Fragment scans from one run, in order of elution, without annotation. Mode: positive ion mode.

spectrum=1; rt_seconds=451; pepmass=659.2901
m/z  abundance
147.1156  7
196.0197  11
326.2084  10
337.0180  11
575.4421  11
578.3901  9
638.3081  11
639.3109  19
657.4597  9
659.2886  100

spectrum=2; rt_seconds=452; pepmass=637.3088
m/z  abundance
147.1172  12
175.0135  7
227.0464  9
295.1145  6
337.0244  24
501.3782  11
578.4007  8
581.2383  19
582.2460  8
637.3057  100

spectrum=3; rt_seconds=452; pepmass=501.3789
m/z  abundance
105.0641  3
122.1050  3
189.1686  6
217.1981  6
275.1260  4
388.7435  4
483.3037  3
498.3671  18
499.3731  20
501.3760  100

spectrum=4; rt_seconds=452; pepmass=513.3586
m/z  abundance
217.1202  14
239.2372  10
257.2486  13
353.2414  14
354.2478  11
371.2565  20
455.3113  27
456.3192  12
511.3347  25
513.3535  100

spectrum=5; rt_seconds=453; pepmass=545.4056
m/z  abundance
123.0419  24
124.0415  6
153.0502  6
243.1703  8
275.1724  6
287.1982  6
311.1451  29
312.1451  14
355.2568  6
545.4040  100

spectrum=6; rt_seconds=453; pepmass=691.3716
m/z  abundance
142.9375  4
239.0767  4
265.1045  6
283.1102  5
309.1311  4
571.4188  26
572.4207  15
590.4236  4
591.4250  4
691.3682  100

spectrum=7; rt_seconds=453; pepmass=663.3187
m/z  abundance
141.1162  22
322.1634  9
523.4199  12
567.4480  17
568.4592  21
584.4731  100
585.4741  51
660.4100  8
661.4695  9
663.3129  94

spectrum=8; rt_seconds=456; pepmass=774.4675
m/z  abundance
659.4674  7
675.5291  4
677.4800  100
678.4825  43
679.4884  13
691.3604  4

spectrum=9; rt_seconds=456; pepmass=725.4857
m/z  abundance
628.4992  51
629.4995  15
630.5060  4
633.4536  100
649.4293  10

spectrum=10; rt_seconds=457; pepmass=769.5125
m/z  abundance
672.5242  100
673.5246  36
674.5353  10
675.5236  8
677.4822  73
678.4866  5
693.4615  4

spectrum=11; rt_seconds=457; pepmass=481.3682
m/z  abundance
171.0218  7
198.2284  8
253.1361  7
329.1846  7
330.7990  8
387.2042  8
402.3329  9
441.3017  11
479.3504  19
481.3634  100

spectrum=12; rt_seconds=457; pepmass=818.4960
m/z  abundance
703.4956  8
716.5502  5
717.5595  4
718.5577  7
721.5060  100
722.5092  63
723.5146  12
724.5060  6
801.4562  4

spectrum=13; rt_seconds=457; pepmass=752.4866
m/z  abundance
117.0892  14
133.1049  11
655.5037  28
656.5280  25
657.5353  19
672.5234  100
673.5318  41
674.5302  23
677.4786  32
689.3454  13

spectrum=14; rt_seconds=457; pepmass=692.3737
m/z  abundance
195.0570  9
223.1314  9
265.1035  15
283.1114  12
571.4181  64
572.4232  25
573.4122  12
611.4700  29
612.4717  21
692.3700  100

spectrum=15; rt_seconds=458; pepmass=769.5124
m/z  abundance
177.1113  6
208.0605  5
354.2528  5
523.4765  7
655.5035  5
672.5228  100
673.5234  46
674.5339  9
677.4803  99
693.4533  7

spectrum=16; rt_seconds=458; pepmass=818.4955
m/z  abundance
703.4982  11
716.5454  5
717.5490  10
718.5560  7
721.5068  100
722.5090  45
723.5121  8

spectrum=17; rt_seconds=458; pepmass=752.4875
m/z  abundance
628.4995  8
655.4977  13
656.5204  15
657.5432  6
672.5242  100
673.5304  22
674.5340  11
677.4778  25
685.3146  5
691.3469  6

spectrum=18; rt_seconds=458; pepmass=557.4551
m/z  abundance
137.1343  10
211.1722  8
239.2401  11
301.2110  100
302.2152  31
485.3892  9
554.4493  10
555.3046  10
555.3697  8
555.4255  12

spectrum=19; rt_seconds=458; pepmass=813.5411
m/z  abundance
99.0829  4
332.2216  5
716.5511  100
717.5552  34
718.5610  11
719.5496  8
721.5050  69
722.5044  8

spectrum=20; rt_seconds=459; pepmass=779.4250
m/z  abundance
329.3041  6
615.4364  7
659.4689  41
660.4742  16
677.4824  8
678.4820  11
679.4884  19
680.4880  6
699.5240  11
779.4194  100

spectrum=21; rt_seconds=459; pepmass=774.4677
m/z  abundance
659.4745  6
673.5317  4
677.4807  100
678.4850  32
679.4840  6

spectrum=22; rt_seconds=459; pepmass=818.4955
m/z  abundance
703.4955  8
717.5509  7
718.5473  4
718.5595  4
719.5424  4
721.5065  100
722.5082  39
723.5113  15
724.5190  4

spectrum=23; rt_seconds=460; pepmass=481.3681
m/z  abundance
247.1609  2
375.2335  2
398.3077  4
416.7854  2
460.9071  4
463.8013  3
464.8080  2
479.2455  3
479.3538  15
481.3646  100

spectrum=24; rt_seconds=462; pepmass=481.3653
m/z  abundance
133.0882  3
283.1750  3
312.6778  3
327.2147  3
329.2462  4
404.0658  3
425.3401  3
479.2317  3
479.3499  17
481.3633  100

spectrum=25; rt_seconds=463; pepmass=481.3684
m/z  abundance
97.0629  5
107.9675  4
115.0523  5
121.1009  5
185.1147  5
193.1197  5
275.2052  4
340.2200  5
479.3481  11
481.3654  100

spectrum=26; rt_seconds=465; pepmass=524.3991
m/z  abundance
105.0723  47
107.0846  69
109.1014  85
119.0885  58
143.1082  100
173.1317  51
301.1750  53
489.3592  73
521.3455  76
522.3436  75

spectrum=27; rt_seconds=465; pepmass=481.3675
m/z  abundance
141.1148  4
189.1097  4
269.1993  4
403.0857  5
417.0836  4
441.2214  4
445.7906  4
479.2312  4
479.3508  8
481.3644  100

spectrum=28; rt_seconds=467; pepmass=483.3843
m/z  abundance
109.1005  4
111.1178  4
180.8868  4
215.1431  4
283.1711  3
340.2249  5
451.3362  3
481.3083  4
481.3643  79
483.3808  100

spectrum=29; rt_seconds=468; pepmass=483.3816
m/z  abundance
228.2286  4
281.2039  4
290.9622  4
338.1986  4
374.2439  4
435.3703  4
457.8130  4
480.3624  6
481.3642  47
483.3782  100

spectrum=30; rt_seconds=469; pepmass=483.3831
m/z  abundance
135.0803  4
239.1454  6
339.2173  7
436.3612  5
480.3544  3
480.3820  4
481.3634  78
483.3797  100

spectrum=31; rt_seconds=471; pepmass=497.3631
m/z  abundance
355.2606  8
379.2575  13
381.2757  61
382.2790  18
395.2896  25
423.2827  12
439.3170  31
440.3300  8
495.3596  32
497.3596  100

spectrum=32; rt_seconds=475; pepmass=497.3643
m/z  abundance
355.2580  4
381.2755  74
382.2793  15
423.2861  9
424.2845  6
439.3161  39
440.3215  12
441.3203  7
495.3438  8
497.3598  100

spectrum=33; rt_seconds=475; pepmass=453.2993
m/z  abundance
151.0339  11
205.0825  33
297.2190  42
298.2159  14
339.2300  23
386.2231  11
415.1504  15
417.3292  10
433.2202  10
453.2937  100

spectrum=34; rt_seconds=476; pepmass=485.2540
m/z  abundance
96.0451  6
105.0743  6
162.8766  6
225.0769  6
233.1158  9
348.3132  6
464.0201  7
482.3683  23
483.3784  12
485.2499  100

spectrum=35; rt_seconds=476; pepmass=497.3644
m/z  abundance
123.0405  5
381.2766  34
382.2795  23
399.2934  5
423.2856  10
438.3089  7
439.3186  44
440.3198  13
495.3464  8
497.3608  100

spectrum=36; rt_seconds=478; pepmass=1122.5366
m/z  abundance
177.0922  19
178.0913  9
545.2371  15
599.2800  11
745.3387  13
799.3860  9
800.3785  10
999.4886  11
1118.5701  9
1122.5369  100

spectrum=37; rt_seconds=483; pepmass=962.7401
m/z  abundance
173.1579  8
318.9703  7
347.2862  7
367.3263  7
498.3585  7
625.3282  7
775.0647  7
945.6731  7
957.9907  10
962.7370  100

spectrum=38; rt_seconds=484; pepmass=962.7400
m/z  abundance
115.0736  6
115.1156  5
173.1526  15
231.1935  13
289.2343  5
290.2506  5
348.2874  5
791.1714  5
945.7327  6
962.7294  100

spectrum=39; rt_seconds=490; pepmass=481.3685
m/z  abundance
97.0786  6
191.1383  6
194.1156  7
299.0519  6
340.7263  6
383.3332  21
384.3265  6
435.3651  6
479.3505  14
481.3665  100

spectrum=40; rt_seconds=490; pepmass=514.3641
m/z  abundance
165.0906  17
211.0947  22
297.2191  100
298.2234  34
311.2343  15
321.1779  17
339.2243  22
355.2557  24
397.2646  26
514.3569  29

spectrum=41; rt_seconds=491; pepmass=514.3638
m/z  abundance
123.0417  27
177.0886  17
217.1211  29
297.2193  100
298.2231  46
339.2286  53
340.2327  17
355.2629  38
397.2708  27
514.3621  51

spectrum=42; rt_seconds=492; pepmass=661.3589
m/z  abundance
239.0898  7
265.9018  6
283.1092  9
405.2896  9
491.1503  8
541.4048  29
581.4056  9
650.9605  10
651.4726  7
661.3556  100

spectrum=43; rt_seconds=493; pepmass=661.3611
m/z  abundance
133.0867  8
142.9399  7
199.0917  6
287.1463  6
309.1302  6
541.4042  18
542.4122  20
582.4956  7
659.4532  7
661.3546  100

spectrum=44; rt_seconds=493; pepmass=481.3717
m/z  abundance
149.0891  4
249.1131  4
270.2737  4
367.1436  4
383.3412  4
399.1573  4
447.3790  4
463.3731  4
479.3546  18
481.3662  100

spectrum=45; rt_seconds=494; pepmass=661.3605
m/z  abundance
142.9399  6
212.9871  5
265.1026  9
283.1067  6
287.1428  11
327.0959  7
541.4048  17
581.3971  5
659.4676  6
661.3561  100

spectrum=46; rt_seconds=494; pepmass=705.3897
m/z  abundance
119.0942  6
283.1100  7
283.1511  6
405.2964  11
534.4564  7
585.4296  23
586.4285  22
603.4414  6
604.4483  6
705.3807  100

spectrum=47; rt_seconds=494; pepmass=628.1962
m/z  abundance
223.0641  37
225.0458  64
285.0118  33
297.0798  33
299.0627  52
355.0688  38
371.1045  100
372.1000  44
373.1070  31
445.1235  33

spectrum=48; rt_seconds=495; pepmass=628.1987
m/z  abundance
141.1135  45
223.0619  15
225.0411  33
297.0812  21
355.0728  24
371.1024  100
372.0997  21
373.1005  28
445.1164  20
446.1181  15

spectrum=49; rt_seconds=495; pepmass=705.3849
m/z  abundance
221.1243  12
239.0881  10
245.1622  12
300.2184  10
444.2427  11
476.0317  11
585.4318  20
586.4445  10
703.4391  11
705.3847  100

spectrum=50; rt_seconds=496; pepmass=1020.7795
m/z  abundance
115.1077  8
173.1558  8
230.2002  7
231.1925  8
289.2387  8
513.3542  14
529.3452  11
587.7765  8
1018.4534  8
1020.7767  100

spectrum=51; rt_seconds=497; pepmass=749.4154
m/z  abundance
115.1115  7
133.1003  8
186.8825  8
207.1497  8
261.1830  8
629.4514  31
630.4641  11
747.3138  8
747.4951  8
749.4092  100

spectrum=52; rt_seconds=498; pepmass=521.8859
m/z  abundance
115.1091  29
173.1547  67
214.1528  27
243.1722  41
510.8916  76
511.3897  39
513.8610  36
519.4012  55
519.9127  39
521.8826  100

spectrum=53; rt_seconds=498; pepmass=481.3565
m/z  abundance
207.0639  5
211.1295  5
237.2273  5
366.7132  5
421.2455  5
447.3914  7
456.1599  6
479.2173  7
479.3510  7
481.3636  100

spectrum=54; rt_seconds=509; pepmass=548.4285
m/z  abundance
173.1529  19
231.1952  14
233.1714  12
539.4962  16
539.9130  87
540.4136  42
540.9219  19
542.3957  30
542.8902  19
548.4261  100

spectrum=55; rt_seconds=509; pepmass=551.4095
m/z  abundance
298.7325  23
539.9131  50
540.4136  50
540.9227  23
542.3938  51
542.8899  24
548.4313  60
548.9259  59
549.4282  31
551.4049  100

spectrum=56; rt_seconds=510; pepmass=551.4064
m/z  abundance
173.1554  30
214.1626  20
269.7191  21
539.9136  52
542.3877  19
542.8960  20
548.4318  41
548.9243  38
549.4336  23
551.4027  100

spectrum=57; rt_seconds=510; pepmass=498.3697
m/z  abundance
165.0870  31
225.2294  26
249.1476  35
297.2149  31
331.2214  26
339.2247  45
355.2618  81
356.2639  71
357.2672  31
498.3656  100

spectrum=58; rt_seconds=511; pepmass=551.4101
m/z  abundance
173.1530  33
539.9183  49
540.4124  45
542.8839  37
548.4234  57
548.4407  76
548.4578  42
548.9262  48
549.4337  31
551.4050  100

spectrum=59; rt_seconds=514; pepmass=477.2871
m/z  abundance
95.0501  6
277.1446  19
378.3517  6
397.3295  100
398.3306  32
399.3325  12
403.2405  14
459.3006  11
460.3034  9
477.2876  12

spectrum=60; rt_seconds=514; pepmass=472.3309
m/z  abundance
137.1306  10
151.0956  18
152.1052  8
179.1017  8
189.0960  8
277.1469  8
278.1583  6
375.3476  100
376.3480  14
392.3766  7

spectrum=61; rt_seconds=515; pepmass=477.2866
m/z  abundance
277.1461  9
397.3288  100
398.3314  36
399.3311  7
400.3323  5
435.3596  5
475.3430  4
477.2872  13

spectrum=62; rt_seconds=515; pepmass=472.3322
m/z  abundance
133.0848  10
151.0945  17
172.1141  8
277.1473  8
313.3152  15
370.3390  7
375.2332  7
375.3462  100
376.3543  22
377.3506  6

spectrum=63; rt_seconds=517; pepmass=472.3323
m/z  abundance
133.0843  12
151.0975  20
172.1131  9
269.8620  10
277.1459  16
375.3444  100
376.3494  21
377.3440  12
392.3701  11
469.3772  9

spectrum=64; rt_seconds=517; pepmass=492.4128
m/z  abundance
110.1058  14
123.0791  14
167.1492  20
191.1402  19
209.1541  100
227.1615  24
239.1467  13
397.3275  19
413.2990  29
457.3613  14

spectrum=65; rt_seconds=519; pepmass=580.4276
m/z  abundance
173.1548  28
214.1594  22
568.9352  30
569.4363  63
569.9443  27
571.9179  39
577.4427  62
577.9517  61
578.4469  27
580.4213  100

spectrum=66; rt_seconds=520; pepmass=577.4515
m/z  abundance
115.1117  9
173.1541  21
231.1986  10
233.1709  7
568.9329  50
569.4329  29
569.9330  8
571.4073  15
571.9080  6
577.4469  100

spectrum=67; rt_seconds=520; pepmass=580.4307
m/z  abundance
117.0903  23
173.1532  50
568.9312  66
569.4374  25
569.9387  34
571.9141  32
577.4522  38
577.9473  90
578.4532  81
580.4261  100

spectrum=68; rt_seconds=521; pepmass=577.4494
m/z  abundance
115.1121  10
117.0913  9
173.1526  9
298.7353  10
327.7575  11
568.9321  39
569.4361  37
569.9371  20
571.4139  14
577.4459  100

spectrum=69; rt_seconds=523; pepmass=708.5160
m/z  abundance
251.0437  15
327.0826  37
383.1407  38
384.1392  18
439.2023  80
495.2680  33
496.2610  23
663.4540  100
664.4524  44
708.5110  55

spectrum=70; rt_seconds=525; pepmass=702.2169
m/z  abundance
223.0632  22
225.0442  54
284.0347  19
285.0104  19
299.0598  66
371.1013  100
372.0963  22
429.0833  26
445.1228  37
446.1209  38

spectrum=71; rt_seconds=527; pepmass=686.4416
m/z  abundance
283.2790  11
328.0851  15
384.1389  12
385.1412  18
440.1964  19
465.3526  11
610.4182  13
666.4650  15
683.9443  12
686.4355  100

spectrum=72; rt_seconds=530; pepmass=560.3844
m/z  abundance
239.1495  12
240.1496  9
374.1056  8
463.3961  100
464.4026  77
465.4087  10
480.4252  63
481.4298  21
482.4350  10
485.3831  9

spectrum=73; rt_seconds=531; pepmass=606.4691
m/z  abundance
133.0859  14
173.1522  22
233.1728  11
524.4512  26
529.4113  20
597.9483  37
598.4584  24
599.4309  13
604.3331  11
606.4679  100

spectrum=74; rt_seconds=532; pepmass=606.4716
m/z  abundance
117.0942  8
173.1524  9
269.7137  9
524.4559  21
525.4484  11
529.4065  22
597.9494  32
598.4559  20
598.9608  8
606.4667  100

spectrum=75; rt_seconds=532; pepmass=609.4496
m/z  abundance
173.1552  23
233.1717  18
529.4039  63
530.4132  37
597.9482  20
598.4631  47
606.4642  100
606.9684  84
607.4710  31
609.4455  86

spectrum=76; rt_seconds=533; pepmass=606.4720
m/z  abundance
115.1116  5
173.1542  10
524.4509  19
525.4585  9
529.4043  23
597.9540  17
598.4552  15
598.9544  8
600.4352  4
606.4694  100

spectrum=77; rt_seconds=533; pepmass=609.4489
m/z  abundance
173.1535  13
529.4067  70
530.4121  32
597.9569  14
598.4549  19
598.9593  15
606.4677  61
606.9695  67
607.4680  35
609.4485  100

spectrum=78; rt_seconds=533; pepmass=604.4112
m/z  abundance
115.1107  23
117.0908  21
173.1542  54
175.1329  21
231.1967  23
233.1745  29
367.2680  22
507.4256  73
524.4537  100
525.4515  23

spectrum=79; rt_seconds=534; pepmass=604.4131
m/z  abundance
115.1115  19
173.1534  69
231.1929  32
233.1740  28
270.2264  18
289.2374  24
507.4219  23
524.4509  100
525.4515  19
597.9578  18

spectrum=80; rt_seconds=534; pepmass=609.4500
m/z  abundance
173.1541  23
231.1880  12
529.4070  100
530.4093  38
597.9526  15
598.4537  29
606.4654  63
606.9694  87
607.4684  31
609.4509  69

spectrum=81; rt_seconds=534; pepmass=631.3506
m/z  abundance
142.9401  21
269.7118  8
299.0526  9
351.2771  8
354.8596  9
367.7458  10
552.4882  18
581.9114  14
628.4377  9
631.3460  100

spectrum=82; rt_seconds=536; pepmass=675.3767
m/z  abundance
287.1460  10
303.2298  7
325.2107  6
555.4230  22
556.4255  13
595.4786  8
663.4446  6
672.4916  6
673.4680  6
675.3754  100

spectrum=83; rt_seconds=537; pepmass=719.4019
m/z  abundance
142.9385  9
237.0744  7
239.0892  12
319.0518  6
383.1579  6
555.4211  8
599.4504  42
600.4518  23
640.5632  6
719.3998  100

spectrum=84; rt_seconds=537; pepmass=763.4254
m/z  abundance
209.1144  6
372.0932  6
599.4444  8
643.4790  37
644.4763  10
662.4894  9
720.4250  7
760.5292  6
761.5363  7
763.4254  100

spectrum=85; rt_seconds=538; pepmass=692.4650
m/z  abundance
141.1597  10
295.1624  9
370.7945  9
595.4728  19
596.4953  14
609.7902  10
612.5021  100
613.5042  59
614.5020  16
617.4609  34

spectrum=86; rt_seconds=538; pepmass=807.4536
m/z  abundance
265.2117  5
687.5114  25
688.5150  8
689.5176  6
706.5182  6
707.5037  6
707.5339  8
720.4009  9
805.4991  6
807.4535  100

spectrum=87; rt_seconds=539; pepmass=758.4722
m/z  abundance
109.1088  6
375.1986  7
463.3259  7
643.4756  30
661.4836  100
662.4933  50
662.5628  8
663.4894  17
675.3987  8
677.4417  7

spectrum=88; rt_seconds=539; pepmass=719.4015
m/z  abundance
195.0631  4
239.0878  3
243.1122  3
257.1440  2
599.4455  24
600.4490  11
601.4521  6
615.4467  4
618.4645  3
719.3984  100

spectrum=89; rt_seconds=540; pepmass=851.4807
m/z  abundance
239.0917  7
510.8546  6
719.4133  11
731.5283  23
733.5364  10
749.5298  13
750.5449  23
751.5342  12
752.5709  9
851.4783  100

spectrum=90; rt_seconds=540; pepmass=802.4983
m/z  abundance
133.1004  5
141.1145  5
363.2227  4
687.5024  9
700.5588  5
705.5114  100
706.5115  21
707.5242  9

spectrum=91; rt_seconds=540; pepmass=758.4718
m/z  abundance
643.4802  14
658.5231  5
661.4835  100
662.4905  18
663.4817  9
677.4652  12

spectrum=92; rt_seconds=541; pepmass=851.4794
m/z  abundance
563.9708  6
719.4010  6
731.5299  27
732.5323  19
733.5618  6
750.5387  14
751.5388  18
764.4318  8
765.4181  7
851.4751  100

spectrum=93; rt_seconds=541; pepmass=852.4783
m/z  abundance
309.1338  10
680.3156  10
719.3890  9
731.5254  49
731.5916  16
732.5276  16
733.5508  20
809.0083  13
850.0428  12
852.4825  100

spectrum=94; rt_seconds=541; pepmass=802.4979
m/z  abundance
215.1637  5
311.1470  5
473.2818  5
495.2745  5
687.4974  13
701.5634  8
705.5120  100
706.5153  36
707.5092  16
799.6810  7

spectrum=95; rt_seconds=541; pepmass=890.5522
m/z  abundance
131.0828  8
788.6021  9
789.6182  16
790.6335  13
793.5667  100
794.5680  21
795.5679  28
796.5714  10
807.4550  23
876.4784  9

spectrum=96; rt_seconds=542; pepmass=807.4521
m/z  abundance
210.1424  4
459.2997  4
523.4830  4
687.5043  28
688.5082  9
689.5082  4
706.5212  12
727.5303  4
804.6966  6
807.4518  100

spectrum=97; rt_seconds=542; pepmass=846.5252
m/z  abundance
129.0942  7
133.0868  7
285.0146  7
716.7967  7
731.5247  12
745.5881  7
749.5383  100
750.5396  28
751.5433  9
763.4089  9

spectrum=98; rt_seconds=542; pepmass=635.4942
m/z  abundance
108.0827  10
115.1100  9
233.1845  13
267.1225  9
414.3215  10
573.3918  11
615.6104  9
626.9734  24
627.4756  11
635.4909  100

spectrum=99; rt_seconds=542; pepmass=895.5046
m/z  abundance
482.3302  9
555.4436  9
763.4162  14
775.5530  18
793.5607  9
794.5693  18
796.5848  10
809.4460  10
892.4790  14
895.5020  100

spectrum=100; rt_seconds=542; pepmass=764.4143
m/z  abundance
111.0447  29
176.9857  30
180.1792  26
199.0722  29
283.1247  26
419.2301  27
643.4708  100
644.4843  36
645.4962  39
663.4749  32

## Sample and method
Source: Homo sapiens
MS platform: maXis
Material: skin swab
Project: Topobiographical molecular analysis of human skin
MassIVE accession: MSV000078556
